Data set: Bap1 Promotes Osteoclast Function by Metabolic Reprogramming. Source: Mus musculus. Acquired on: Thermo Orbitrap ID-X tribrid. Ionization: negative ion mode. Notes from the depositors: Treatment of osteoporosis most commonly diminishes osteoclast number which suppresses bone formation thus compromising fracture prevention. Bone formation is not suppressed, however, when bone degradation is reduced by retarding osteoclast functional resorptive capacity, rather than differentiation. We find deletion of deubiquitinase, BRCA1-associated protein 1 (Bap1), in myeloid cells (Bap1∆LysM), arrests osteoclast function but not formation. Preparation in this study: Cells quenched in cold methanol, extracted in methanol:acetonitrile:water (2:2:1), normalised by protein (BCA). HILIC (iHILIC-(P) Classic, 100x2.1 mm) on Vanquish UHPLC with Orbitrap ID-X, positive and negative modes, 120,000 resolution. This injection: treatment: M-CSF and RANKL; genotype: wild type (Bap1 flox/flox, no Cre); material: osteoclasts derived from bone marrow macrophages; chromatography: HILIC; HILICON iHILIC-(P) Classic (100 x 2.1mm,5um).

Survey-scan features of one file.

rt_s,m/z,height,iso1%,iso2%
230,173.057,2.8e4,-,-
230,173.497,2.6e4,-,-
230,506.168,2.0e4,-,-
230,94.982,9.4e3,-,-
230,774.247,8.2e3,-,-
231,457.169,1.5e4,-,-
231,241.041,1.2e4,-,-
231,136.863,1.1e4,-,-
231,306.044,1.1e4,-,-
231,374.238,7.1e3,-,-
231,134.074,7.1e3,-,-
233,91.022,4.0e4,-,-
233,467.226,1.7e4,-,-
233,276.059,8.6e3,-,-
233,141.021,6.6e3,-,-
233,528.315,4.9e3,-,-
233,331.149,4.4e3,-,-
233,144.030,3.9e3,-,-
235,371.266,4.7e4,19,-
235,215.033,1.4e4,-,-
235,225.065,1.3e4,-,-
235,728.151,1.2e4,-,-
235,459.246,9.2e3,-,-
235,397.080,8.1e3,-,-
235,664.328,5.4e3,-,-
235,361.009,4.8e3,-,-
235,342.567,4.0e3,-,-
236,407.243,4.3e4,16,35
236,229.049,3.4e4,-,-
236,145.062,3.1e4,-,-
236,287.136,2.4e4,-,-
236,134.865,2.1e4,-,-
236,714.331,2.0e4,42,-
236,429.236,1.8e4,-,-
236,435.249,1.8e4,-,-
236,363.572,1.3e4,-,-
236,156.041,1.0e4,-,-
236,199.038,7.1e3,-,-
236,209.934,7.1e3,-,-
236,323.113,6.2e3,-,-
236,568.278,6.1e3,-,-
236,500.273,5.9e3,-,-
236,227.062,5.8e3,-,-
236,175.061,5.8e3,-,-
236,319.108,5.4e3,-,-
236,118.041,3.7e3,-,-
236,311.169,3.6e3,-,-
236,144.067,3.5e3,-,-
236,395.157,3.5e3,-,-
236,142.041,3.0e3,-,-
238,486.257,3.7e4,-,-
238,592.309,3.3e4,-,-
238,356.662,2.1e4,44,-
238,246.110,1.6e4,-,-
238,295.652,1.5e4,-,-
238,231.046,1.3e4,-,-
238,242.625,9.7e3,-,-
238,130.084,6.2e3,-,-
238,496.326,6.1e3,-,-
238,407.024,5.4e3,-,-
238,101.072,5.4e3,-,-
238,441.210,4.2e3,-,-
238,391.162,3.6e3,-,-
238,466.170,3.1e3,-,-
240,83.025,3.9e4,-,-
240,470.736,1.4e4,-,-
240,573.288,8.8e3,-,-
240,569.781,8.6e3,-,-
240,743.354,5.6e3,-,-
240,337.128,5.4e3,-,-
240,302.136,5.4e3,-,-
240,136.040,4.8e3,-,-
241,430.194,2.9e4,22,-
241,155.046,8.4e3,-,-
241,570.147,6.6e3,-,-
241,282.086,5.6e3,-,-
241,93.001,3.9e3,-,-
241,480.238,3.2e3,-,-
243,581.256,4.8e4,62,-
243,387.169,2.6e4,78,-
243,330.919,2.4e4,27,49
243,276.932,1.4e4,-,-
243,557.294,7.2e3,-,-
243,455.218,6.8e3,-,-
243,419.241,6.5e3,-,-
243,513.341,6.3e3,-,-
243,314.905,6.2e3,-,-
243,417.229,5.0e3,-,-
243,384.188,4.8e3,-,-
243,135.045,4.3e3,-,-
243,373.191,4.1e3,-,-
243,333.124,4.0e3,-,-
243,440.215,4.0e3,-,-
243,509.248,3.6e3,-,-
245,130.957,3.5e4,-,-
245,609.768,3.2e4,63,-
245,406.176,2.0e4,59,-
245,339.167,1.8e4,-,-
245,301.152,1.6e4,-,-
245,222.098,1.6e4,-,-
245,142.973,1.6e4,-,-
245,524.273,8.5e3,-,-
245,418.194,8.1e3,-,-
245,375.144,7.9e3,-,-
245,516.267,7.8e3,-,-
245,549.317,7.6e3,-,-
245,547.289,6.9e3,-,-
245,254.939,6.9e3,-,-
245,259.119,5.3e3,-,-
245,251.945,5.2e3,-,-
245,662.375,4.4e3,-,-
245,546.280,3.1e3,-,-
245,91.040,3.0e3,-,-
245,144.045,2.7e3,-,-
245,272.125,2.6e3,-,-
247,198.954,3.5e4,-,-
247,216.099,2.9e4,-,-
247,528.268,2.3e4,-,-
247,824.378,2.1e4,-,-
247,411.686,2.1e4,-,-
247,252.942,1.7e4,-,-
247,391.235,1.7e4,22,-
247,427.212,1.7e4,-,-
247,376.154,1.6e4,-,-
247,312.908,1.5e4,-,-
247,263.630,1.5e4,-,-
247,425.199,1.3e4,-,-
247,134.866,1.2e4,-,-
247,360.033,1.0e4,-,-
247,389.223,9.7e3,-,-
247,603.770,8.8e3,90,-
247,258.921,8.6e3,-,-
247,569.294,7.8e3,-,-
247,477.201,7.7e3,-,-
247,498.258,7.0e3,-,-
247,236.079,5.9e3,-,-
247,362.139,5.9e3,-,-
247,252.076,5.6e3,-,-
247,587.304,4.8e3,-,-
247,199.954,4.6e3,-,-
247,508.290,4.1e3,-,-
247,632.752,4.0e3,-,-
247,381.118,3.8e3,-,-
247,377.141,3.5e3,-,-
247,321.237,2.5e3,-,-
248,162.982,3.2e4,-,-
248,519.246,2.6e4,24,-
248,497.237,2.4e4,-,-
248,299.136,1.2e4,-,-
248,494.275,1.2e4,-,-
248,343.162,1.2e4,-,-
248,235.076,8.9e3,-,-
248,595.140,7.9e3,-,-
248,447.192,6.1e3,-,-
248,275.935,4.6e3,-,-
248,160.061,3.4e3,-,-
248,134.036,3.0e3,-,-
250,854.392,2.0e4,-,-
250,490.198,1.3e4,-,-
250,310.152,8.2e3,-,-
250,136.863,7.5e3,-,-
250,479.214,4.3e3,-,-
250,265.094,3.8e3,-,-
250,171.139,2.8e3,-,-
252,427.220,4.5e4,21,-
252,426.691,3.4e4,46,-
252,445.230,1.9e4,-,-
252,536.755,1.2e4,88,-
252,213.106,1.0e4,-,-
252,197.958,9.0e3,-,-
252,642.383,7.7e3,-,-
252,504.213,6.3e3,-,-
252,597.362,6.1e3,-,-
252,100.041,4.4e3,-,-
252,174.957,3.8e3,-,-
252,141.031,3.5e3,-,-
252,585.288,3.2e3,-,-
252,156.067,3.2e3,-,-
253,92.928,4.5e4,-,-
253,246.057,3.8e4,11,42
253,142.973,2.8e4,-,-
253,344.182,2.6e4,-,-
253,475.224,2.3e4,44,-
253,511.740,2.3e4,45,-
253,345.141,1.2e4,-,-
253,429.210,1.0e4,-,-
253,486.276,9.4e3,-,-
253,127.015,8.9e3,-,-
253,559.273,7.6e3,-,-
253,539.260,6.0e3,-,-
253,329.166,5.3e3,-,-
253,386.260,4.7e3,-,-
253,297.244,4.5e3,-,-
253,134.061,3.2e3,-,-
255,261.117,3.7e4,29,-
255,93.009,3.4e4,-,-
255,359.157,2.9e4,-,-
255,105.019,2.4e4,-,-
255,415.220,2.3e4,-,-
255,70.946,2.3e4,-,-
